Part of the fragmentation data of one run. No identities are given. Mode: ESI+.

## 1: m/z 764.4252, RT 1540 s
Peak,mass/charge,abundance [%]
1,285.0287,6
2,328.0680,11
3,546.2875,100
4,547.2356,6
5,736.4868,27
6,737.4982,4

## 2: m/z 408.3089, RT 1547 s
Peak,mass/charge,abundance [%]
1,221.1786,52
2,222.2006,40
3,249.2664,21
4,250.1454,76
5,266.2742,19
6,294.2129,28
7,306.1306,18
8,333.3322,18
9,347.1190,23
10,348.3100,17
11,362.3813,100
12,364.2363,23
13,372.1054,21
14,389.6833,50
15,390.3804,52
16,391.4480,46
17,393.4672,15
18,399.2769,48

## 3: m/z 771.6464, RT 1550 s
Peak,mass/charge,abundance [%]
1,184.1470,21
2,286.9790,13
3,505.2181,12
4,564.6878,14
5,599.1384,10
6,617.4264,16
7,627.6041,11
8,673.4806,12
9,683.4143,10
10,711.3450,16
11,712.6379,72
12,715.5201,12
13,724.8231,12
14,727.4084,29
15,753.6053,100
16,754.6687,33
17,755.7759,15
18,763.0470,12

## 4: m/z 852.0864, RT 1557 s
Peak,mass/charge,abundance [%]
1,792.4651,7
2,793.5730,12
3,833.6354,11
4,834.9524,100

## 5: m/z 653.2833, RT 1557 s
Peak,mass/charge,abundance [%]
1,99.0264,6
2,329.0969,21
3,353.0004,6
4,409.0633,21
5,485.0939,6
6,541.1570,68
7,597.2197,100
8,653.2822,32

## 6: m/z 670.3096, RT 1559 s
Peak,mass/charge,abundance [%]
1,317.1349,13
2,348.2679,17
3,414.1415,39
4,452.1107,22
5,482.4110,15
6,533.5905,21
7,544.4888,14
8,549.4318,13
9,571.3712,16
10,585.6873,16
11,595.4124,11
12,610.4839,13
13,613.0838,23
14,614.3244,100
15,626.3448,22
16,638.5234,11
17,651.6877,23
18,652.7568,32

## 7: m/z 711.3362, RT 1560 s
Peak,mass/charge,abundance [%]
1,250.0744,14
2,425.1649,18
3,454.3072,19
4,505.3610,12
5,564.6013,57
6,599.1421,14
7,626.0186,15
8,648.2972,30
9,651.0781,13
10,651.8965,32
11,652.5807,22
12,666.8041,18
13,668.0482,24
14,675.1573,25
15,684.5916,18
16,689.0886,27
17,692.4033,45
18,693.3746,100

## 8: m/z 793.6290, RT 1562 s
Peak,mass/charge,abundance [%]
1,184.0294,14
2,400.2161,11
3,552.0645,43
4,561.3972,15
5,669.5939,28
6,673.4467,13
7,690.3607,13
8,695.4114,72
9,733.4896,20
10,734.5006,54
11,735.8284,14
12,737.3806,12
13,749.4312,26
14,755.1862,11
15,767.7625,20
16,775.5632,100
17,776.5302,14
18,785.1206,10

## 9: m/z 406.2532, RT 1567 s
Peak,mass/charge,abundance [%]
1,336.0541,5
2,348.2339,6
3,362.2529,8
4,371.1140,4
5,388.3427,17
6,389.2771,13
7,390.1750,67
8,391.2425,100

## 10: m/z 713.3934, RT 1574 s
Peak,mass/charge,abundance [%]
1,135.0805,6
2,184.0731,59
3,191.1427,100
4,318.1454,5
5,321.1844,10
6,323.2011,11
7,369.1823,10
8,370.1861,16
9,371.1879,14
10,377.2461,6
11,394.1988,5
12,448.1703,5
13,449.1744,5
14,640.3372,7
15,696.4012,5

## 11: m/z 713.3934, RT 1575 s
Peak,mass/charge,abundance [%]
1,184.0308,40
2,255.3036,15
3,370.3154,17
4,371.2861,15
5,377.3920,23
6,582.2664,20
7,615.4309,16
8,640.6555,15
9,652.6514,16
10,653.4899,78
11,654.4457,31
12,655.4789,63
13,671.8149,16
14,685.7539,19
15,695.2615,57
16,696.3809,100
17,697.2777,15
18,707.2458,22

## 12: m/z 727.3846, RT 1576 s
Peak,mass/charge,abundance [%]
1,404.4789,12
2,545.6288,9
3,565.2172,11
4,611.8146,8
5,621.5876,15
6,628.7211,23
7,641.8015,12
8,642.5090,8
9,647.2574,11
10,666.5708,19
11,667.4960,100
12,668.5830,41
13,669.4067,73
14,671.4465,26
15,683.1547,10
16,698.8602,14
17,708.6533,16
18,709.6144,51

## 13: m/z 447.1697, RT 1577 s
Peak,mass/charge,abundance [%]
1,141.1035,30
2,160.9184,20
3,193.1555,15
4,289.0503,76
5,307.2664,29
6,312.2892,20
7,324.8139,13
8,335.1613,36
9,343.2247,14
10,369.2383,45
11,386.0720,14
12,387.1346,35
13,389.1875,26
14,391.1581,57
15,393.3158,13
16,429.3924,100
17,431.1186,48
18,437.8101,18

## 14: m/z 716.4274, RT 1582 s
Peak,mass/charge,abundance [%]
1,165.0692,4
2,191.1467,4
3,207.0862,60
4,285.1888,6
5,410.1622,100
6,466.0588,5
7,508.9914,42
8,510.1264,51
9,511.0213,14
10,548.2321,68
11,604.4003,11
12,656.6754,7
13,659.2018,4
14,660.4598,58
15,698.4816,5

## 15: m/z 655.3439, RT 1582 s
Peak,mass/charge,abundance [%]
1,117.0698,11
2,181.0264,28
3,182.0304,6
4,193.1011,6
5,223.1117,12
6,283.1089,11
7,313.1203,32
8,369.1825,76
9,370.1865,54
10,371.1890,46
11,447.1648,9
12,448.1718,21
13,449.1756,19
14,487.1292,9
15,543.1920,100
16,599.2560,100
17,623.3172,8
18,655.3353,35

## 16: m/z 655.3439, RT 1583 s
Peak,mass/charge,abundance [%]
1,543.2927,12
2,599.2437,100
3,600.0773,6

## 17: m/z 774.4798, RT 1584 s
Peak,mass/charge,abundance [%]
1,183.9834,100
2,671.2853,6
3,716.3398,27
4,756.5911,36

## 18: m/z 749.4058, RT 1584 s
Peak,mass/charge,abundance [%]
1,97.0761,20
2,184.0731,100
3,185.0769,11

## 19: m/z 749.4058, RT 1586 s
Peak,mass/charge,abundance [%]
1,183.9807,100
2,185.0126,8
3,308.1903,4
4,603.7493,5
5,642.8353,4
6,650.6396,5
7,664.2354,5
8,730.5386,13
9,731.5045,14

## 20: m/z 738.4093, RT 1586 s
Peak,mass/charge,abundance [%]
1,135.0805,6
2,184.0730,4
3,191.1428,23
4,213.1248,67
5,340.1271,5
6,530.2617,5
7,548.2724,100
8,738.4088,94

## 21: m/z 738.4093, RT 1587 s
Peak,mass/charge,abundance [%]
1,530.3621,4
2,532.3032,5
3,548.3054,100
4,549.3051,8
5,681.4233,6
6,694.4910,6
7,695.5214,10

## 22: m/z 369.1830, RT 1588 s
Peak,mass/charge,abundance [%]
1,147.0238,16
2,180.9830,30
3,281.0255,93
4,309.1702,44
5,310.2445,12
6,313.1791,6
7,327.0478,34
8,351.2990,27
9,352.2588,5
10,369.1829,100

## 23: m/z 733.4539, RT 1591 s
Peak,mass/charge,abundance [%]
1,184.0661,100
2,417.3719,8
3,421.2700,10
4,544.2292,8
5,600.6444,11
6,613.6528,10
7,660.4817,12
8,670.2740,10
9,672.8217,15
10,685.8737,10
11,687.8248,12
12,689.5114,12
13,697.1718,11
14,700.8866,45
15,710.7625,9
16,714.9213,16
17,715.6381,20
18,716.6276,14

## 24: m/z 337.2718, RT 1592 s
Peak,mass/charge,abundance [%]
1,190.9876,70
2,222.2344,100
3,226.0047,44
4,237.2405,74
5,263.2973,38
6,266.9610,34
7,271.0931,49
8,291.0577,32
9,319.3963,87

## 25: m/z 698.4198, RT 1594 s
Peak,mass/charge,abundance [%]
1,191.0910,5
2,381.4109,10
3,452.2260,18
4,508.3710,35
5,586.1451,5
6,599.5238,5
7,600.6433,11
8,613.1260,5
9,642.3582,100
10,680.3406,5
11,681.4730,10

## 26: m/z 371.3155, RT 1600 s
Peak,mass/charge,abundance [%]
1,129.0126,10
2,146.9826,9
3,194.9809,18
4,241.0680,14
5,259.1077,53
6,268.3141,5
7,282.9911,10
8,295.0191,11
9,311.1133,9
10,329.0014,68
11,353.2293,55
12,355.0476,100

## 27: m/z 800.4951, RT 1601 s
Peak,mass/charge,abundance [%]
1,183.9698,69
2,437.3026,12
3,484.3293,12
4,592.5147,10
5,593.5160,10
6,618.3573,9
7,632.4152,13
8,639.3349,9
9,641.6533,10
10,697.4146,9
11,715.5463,9
12,718.4354,10
13,740.3577,13
14,741.6050,53
15,743.4557,9
16,770.6066,9
17,782.6268,100
18,783.7262,21

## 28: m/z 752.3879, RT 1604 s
Peak,mass/charge,abundance [%]
1,184.0729,7
2,213.1245,12
3,506.1895,5
4,532.2041,6
5,562.2511,34
6,720.3967,8
7,722.3404,100
8,752.3865,73

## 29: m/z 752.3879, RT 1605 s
Peak,mass/charge,abundance [%]
1,546.3767,16
2,562.3445,100
3,651.3732,5
4,652.4415,6
5,653.5830,20
6,691.7844,7
7,695.3696,8
8,696.3181,24
9,708.5431,8
10,709.5063,11
11,719.9414,8
12,720.6200,5
13,722.4049,25
14,733.5210,6
15,734.5873,12
16,735.4862,7
17,736.4777,12
18,737.3531,23

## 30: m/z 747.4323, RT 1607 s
Peak,mass/charge,abundance [%]
1,183.9973,100
2,185.0933,9
3,478.3901,5
4,493.1230,5
5,505.8833,5
6,563.6739,6
7,663.1366,8
8,688.6671,4
9,689.8368,4
10,692.4824,6
11,705.3691,6
12,729.8838,8
13,730.6484,16
14,739.6331,6

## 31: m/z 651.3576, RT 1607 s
Peak,mass/charge,abundance [%]
1,165.0309,15
2,184.0730,15
3,241.0624,7
4,297.1247,9
5,335.1830,6
6,336.1858,6
7,353.1874,100
8,539.2318,23
9,595.2940,97
10,651.3563,81

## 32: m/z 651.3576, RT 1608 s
Peak,mass/charge,abundance [%]
1,353.1689,13
2,595.2963,100

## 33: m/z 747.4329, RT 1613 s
Peak,mass/charge,abundance [%]
1,184.0680,100
2,185.0488,5
3,547.4918,4
4,649.8059,4
5,687.4944,6
6,729.6281,11

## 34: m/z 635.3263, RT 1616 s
Peak,mass/charge,abundance [%]
1,219.1119,8
2,241.1955,10
3,271.2137,6
4,467.1357,5
5,523.2802,22
6,579.2472,100
7,617.2192,6

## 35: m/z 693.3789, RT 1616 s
Peak,mass/charge,abundance [%]
1,184.0730,100
2,185.0764,8
3,437.2096,4
4,633.3112,16

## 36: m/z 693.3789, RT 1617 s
Peak,mass/charge,abundance [%]
1,184.1051,100
2,295.2625,13
3,423.2351,16
4,437.2852,35
5,505.4012,58
6,547.0491,13
7,548.1212,23
8,605.6737,33
9,611.3021,12
10,623.4478,14
11,631.3119,17
12,633.3596,84
13,635.1577,15
14,650.4529,29
15,675.5159,58
16,676.2740,19
17,683.8742,19
18,685.1428,19

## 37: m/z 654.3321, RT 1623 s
Peak,mass/charge,abundance [%]
1,311.2675,23
2,342.3336,8
3,448.1492,9
4,491.5982,6
5,515.7094,6
6,569.2018,23
7,592.1843,11
8,594.4234,7
9,596.4622,8
10,597.2259,9
11,598.3030,64
12,610.5558,8
13,617.9706,10
14,626.5459,6
15,635.5694,10
16,636.4985,12
17,637.4891,100
18,641.8981,6

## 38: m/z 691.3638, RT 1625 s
Peak,mass/charge,abundance [%]
1,184.0731,100
2,185.0771,13
3,529.3725,5

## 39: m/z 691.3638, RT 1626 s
Peak,mass/charge,abundance [%]
1,183.9833,79
2,185.0993,12
3,368.1657,11
4,389.0862,13
5,421.7386,17
6,450.7786,12
7,485.2022,21
8,517.3541,12
9,529.3774,17
10,605.8429,34
11,620.6057,12
12,631.2205,37
13,635.1851,51
14,647.5118,16
15,648.9457,36
16,673.2562,100
17,674.2662,30
18,684.7998,18

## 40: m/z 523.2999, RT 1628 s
Peak,mass/charge,abundance [%]
1,117.0151,9
2,193.0536,9
3,221.0477,10
4,309.1513,9
5,325.1635,41
6,401.2015,100
7,505.3038,5

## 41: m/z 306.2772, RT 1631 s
Peak,mass/charge,abundance [%]
1,164.0850,12
2,193.0416,24
3,204.1927,11
4,212.0977,73
5,221.2766,20
6,222.1088,17
7,246.1847,19
8,247.1233,33
9,250.1197,20
10,263.1274,27
11,264.2931,24
12,266.1576,34
13,270.1070,21
14,276.3139,14
15,278.1362,15
16,279.1178,26
17,288.1303,100
18,289.2756,64

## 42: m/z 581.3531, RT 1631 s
Peak,mass/charge,abundance [%]
1,147.1167,19
2,184.0732,33
3,185.0770,9
4,239.0472,16
5,295.1075,5
6,337.0234,100
7,393.0858,59
8,469.1172,29
9,525.1790,66

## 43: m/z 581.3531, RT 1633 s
Peak,mass/charge,abundance [%]
1,184.0926,10
2,521.4734,5
3,523.3740,5
4,525.1442,100
5,526.1367,15
6,545.2720,6
7,563.2335,26
8,564.1368,8

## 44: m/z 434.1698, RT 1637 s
Peak,mass/charge,abundance [%]
1,98.9843,55
2,163.0600,13
3,210.9498,6
4,237.0792,100

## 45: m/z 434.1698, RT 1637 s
Peak,mass/charge,abundance [%]
1,210.8462,10
2,211.7799,4
3,237.1266,11
4,320.9152,59
5,321.9424,26
6,322.9632,100
7,323.9626,19
8,324.9122,31
9,378.2897,5
10,385.1638,61
11,416.2548,19
12,417.0692,29

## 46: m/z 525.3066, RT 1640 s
Peak,mass/charge,abundance [%]
1,117.0102,10
2,193.0947,7
3,194.1275,9
4,221.0045,7
5,222.0595,12
6,310.0906,5
7,311.2160,6
8,325.1741,12
9,326.1643,30
10,327.1483,25
11,401.1766,13
12,402.1730,52
13,403.1799,100
14,447.4015,4
15,465.1786,4
16,469.0947,10
17,507.1966,14
18,508.2755,4

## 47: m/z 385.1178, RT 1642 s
Peak,mass/charge,abundance [%]
1,149.0447,7
2,163.0606,100
3,181.0710,24
4,237.0791,4
5,281.0508,17
6,299.0615,18
7,324.3260,47
8,385.1182,5

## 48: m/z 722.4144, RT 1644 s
Peak,mass/charge,abundance [%]
1,532.2858,65
2,533.2972,3
3,679.5115,3
4,722.4238,100

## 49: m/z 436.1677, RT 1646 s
Peak,mass/charge,abundance [%]
1,95.0586,4
2,98.9843,98
3,124.9998,100
4,163.0610,5
5,184.0731,86
6,237.0790,19
7,238.0779,8
8,239.0748,18
9,258.7435,5
10,401.9088,5
11,402.9710,5
12,404.2061,6

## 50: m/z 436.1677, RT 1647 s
Peak,mass/charge,abundance [%]
1,208.9206,5
2,210.9692,8
3,212.9940,9
4,239.1261,11
5,321.9892,10
6,323.0045,40
7,323.9056,30
8,324.9547,58
9,326.0127,10
10,326.9173,12
11,362.3469,6
12,385.6779,5
13,387.0739,100
14,393.2754,7
15,400.3769,6
16,418.4243,40
17,419.2908,36
18,427.2441,12

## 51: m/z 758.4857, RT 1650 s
Peak,mass/charge,abundance [%]
1,184.0284,100
2,281.0622,54
3,341.1417,7
4,355.1757,9
5,392.3568,6
6,429.2237,31
7,482.3835,7
8,503.1152,71
9,504.4413,6
10,567.3826,6
11,698.6613,5
12,700.6173,14
13,702.3214,6
14,714.7065,6
15,722.9312,8
16,728.7283,5
17,740.7677,44
18,741.8488,5

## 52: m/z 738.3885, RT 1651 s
Peak,mass/charge,abundance [%]
1,532.3486,21
2,547.3437,4
3,548.2115,100
4,549.2621,9
5,681.5278,12
6,682.3669,27
7,695.2605,9
8,719.5468,5
9,720.5259,6

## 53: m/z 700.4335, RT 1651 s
Peak,mass/charge,abundance [%]
1,104.1071,7
2,184.0730,100
3,191.1431,14
4,192.1462,5

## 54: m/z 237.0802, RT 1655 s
Peak,mass/charge,abundance [%]
1,116.9682,76
2,134.9787,10
3,195.0360,100
4,237.0798,58

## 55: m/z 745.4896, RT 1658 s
Peak,mass/charge,abundance [%]
1,184.0066,100
2,480.5536,5
3,526.3336,6
4,554.3093,11
5,555.3264,34
6,557.6364,6
7,618.0182,7
8,644.3726,6
9,660.1218,5
10,685.0521,9
11,686.1179,6
12,689.4075,8
13,700.6167,6
14,703.4806,6
15,704.4193,5
16,727.7284,36
17,728.5112,7
18,736.3986,8

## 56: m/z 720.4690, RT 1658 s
Peak,mass/charge,abundance [%]
1,184.0732,100
2,191.1428,11
3,192.1462,10
4,193.1494,4
5,530.2618,8
6,664.3346,12

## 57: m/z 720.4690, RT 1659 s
Peak,mass/charge,abundance [%]
1,183.9854,14
2,530.3213,6
3,532.2932,48
4,646.4761,5
5,647.3738,18
6,664.3511,31
7,665.3407,11
8,679.3883,21
9,703.3472,100

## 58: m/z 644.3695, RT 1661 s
Peak,mass/charge,abundance [%]
1,284.7147,13
2,313.1817,11
3,373.0666,15
4,416.2615,9
5,426.2663,18
6,516.3011,11
7,538.1736,21
8,546.3799,14
9,547.0244,10
10,560.5934,25
11,564.3689,19
12,569.8863,18
13,588.2229,29
14,608.8547,14
15,614.1698,16
16,626.4313,100
17,627.5687,27
18,630.1118,18

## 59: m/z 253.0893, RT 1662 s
Peak,mass/charge,abundance [%]
1,147.1332,4
2,151.1811,4
3,169.0384,10
4,175.0294,20
5,177.0681,9
6,192.9604,49
7,195.0685,93
8,196.1881,5
9,197.1048,15
10,207.1686,20
11,211.0811,100
12,217.2019,20
13,221.2081,6
14,224.9693,4
15,235.1529,81
16,236.2870,6

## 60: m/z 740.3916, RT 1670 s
Peak,mass/charge,abundance [%]
1,105.9067,4
2,132.8822,4
3,138.9810,5
4,148.1691,5
5,184.0728,81
6,243.1541,5
7,259.0157,4
8,261.7281,4
9,311.2956,6
10,332.0666,4
11,366.1114,4
12,376.0195,5
13,405.9661,4
14,681.4786,7
15,697.3542,10
16,740.3900,100

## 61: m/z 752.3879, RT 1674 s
Peak,mass/charge,abundance [%]
1,184.0733,4
2,213.1248,5
3,245.1149,4
4,530.2626,12
5,546.2581,3
6,562.2521,56
7,652.2988,2
8,695.3163,4
9,708.3613,4
10,709.3667,9
11,752.3879,100

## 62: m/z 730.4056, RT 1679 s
Peak,mass/charge,abundance [%]
1,184.0301,15
2,238.2361,36
3,266.2103,100
4,468.4302,16
5,496.3558,42
6,524.3065,22
7,540.4161,19
8,631.6742,24
9,645.0319,11
10,670.1852,21
11,671.3405,37
12,672.1931,13
13,674.3065,96
14,684.3483,13
15,702.3839,68
16,707.3850,13
17,712.4403,53
18,713.3584,12

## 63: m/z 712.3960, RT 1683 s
Peak,mass/charge,abundance [%]
1,522.3315,15
2,569.0485,4
3,591.5813,6
4,628.2916,9
5,653.6410,9
6,656.3922,25
7,664.0914,5
8,684.4254,100
9,685.7767,7
10,693.7445,5
11,694.5023,7

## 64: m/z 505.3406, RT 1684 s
Peak,mass/charge,abundance [%]
1,184.9447,4
2,291.3022,5
3,362.1375,3
4,378.8817,4
5,417.2077,7
6,431.1758,4
7,445.3461,10
8,447.4240,10
9,459.4586,4
10,462.9211,6
11,474.4261,7
12,477.2693,4
13,487.3569,75
14,488.4984,20
15,489.1945,15
16,496.2664,13
17,496.9283,62
18,505.3395,100

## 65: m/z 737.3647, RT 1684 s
Peak,mass/charge,abundance [%]
1,184.0732,6
2,213.1248,15
3,215.1040,4
4,504.2102,33
5,532.2418,45
6,545.2494,10
7,694.3458,100
8,737.3560,5

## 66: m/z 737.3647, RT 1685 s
Peak,mass/charge,abundance [%]
1,545.3651,6
2,680.2638,4
3,693.4963,4
4,694.3427,100
5,695.3782,4

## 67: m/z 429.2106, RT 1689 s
Peak,mass/charge,abundance [%]
1,98.9842,50
2,149.0447,2
3,208.9529,26
4,317.0849,7
5,318.9221,4
6,341.0176,5
7,359.0281,7
8,370.9628,2
9,371.9583,2
10,429.2098,100

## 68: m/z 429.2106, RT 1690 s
Peak,mass/charge,abundance [%]
1,208.8973,10
2,317.0638,7
3,318.8979,100
4,340.9864,11
5,370.9535,4
6,429.2043,81

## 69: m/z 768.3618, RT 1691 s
Peak,mass/charge,abundance [%]
1,146.9818,5
2,184.0730,64
3,199.1691,9
4,227.2004,8
5,546.2381,7
6,563.5394,5
7,578.2272,14
8,670.4783,5
9,709.5131,7
10,711.2916,3
11,725.3312,4
12,768.3585,100

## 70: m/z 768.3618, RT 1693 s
Peak,mass/charge,abundance [%]
1,184.0405,16
2,546.3362,54
3,562.2242,5
4,578.3134,45
5,614.2747,4
6,670.5428,23
7,708.9590,13
8,709.5751,100
9,710.3911,7
10,712.3964,4
11,724.4572,8
12,725.5059,11
13,750.4677,4
14,753.2856,5

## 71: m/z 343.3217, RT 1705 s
Peak,mass/charge,abundance [%]
1,92.9087,35
2,95.0857,52
3,96.0886,40
4,96.8721,27
5,97.1015,35
6,105.0337,53
7,110.1030,28
8,120.9815,35
9,138.9928,100
10,240.2308,55
11,265.9398,38
12,333.1348,26

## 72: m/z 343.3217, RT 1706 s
Peak,mass/charge,abundance [%]
1,125.1647,47
2,137.1112,14
3,139.1156,23
4,153.1451,17
5,211.1340,13
6,225.1362,13
7,231.2080,22
8,240.2003,27
9,243.1483,54
10,255.2636,21
11,257.0709,14
12,259.2255,16
13,269.2862,63
14,283.0959,31
15,287.2412,37
16,311.3130,30
17,325.1972,100
18,326.2460,22

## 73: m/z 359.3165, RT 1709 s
Peak,mass/charge,abundance [%]
1,299.0075,6
2,341.2469,100

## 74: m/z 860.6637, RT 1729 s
Peak,mass/charge,abundance [%]
1,184.0219,8
2,385.2477,5
3,508.4214,11
4,510.5215,6
5,591.4125,4
6,773.6018,9
7,775.4154,5
8,801.6062,10
9,824.6166,9
10,842.6199,59
11,843.6890,100

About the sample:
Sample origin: Homo sapiens
MS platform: LTQ Orbitrap Velos
Study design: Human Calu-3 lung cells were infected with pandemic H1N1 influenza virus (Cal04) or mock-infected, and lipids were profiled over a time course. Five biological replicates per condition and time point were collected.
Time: 7 h
Material: cultured lung cells, lipid extract
Extract: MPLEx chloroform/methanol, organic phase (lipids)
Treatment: mock infection
Method: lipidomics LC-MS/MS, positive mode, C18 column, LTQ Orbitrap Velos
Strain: Calu-3
Dataset: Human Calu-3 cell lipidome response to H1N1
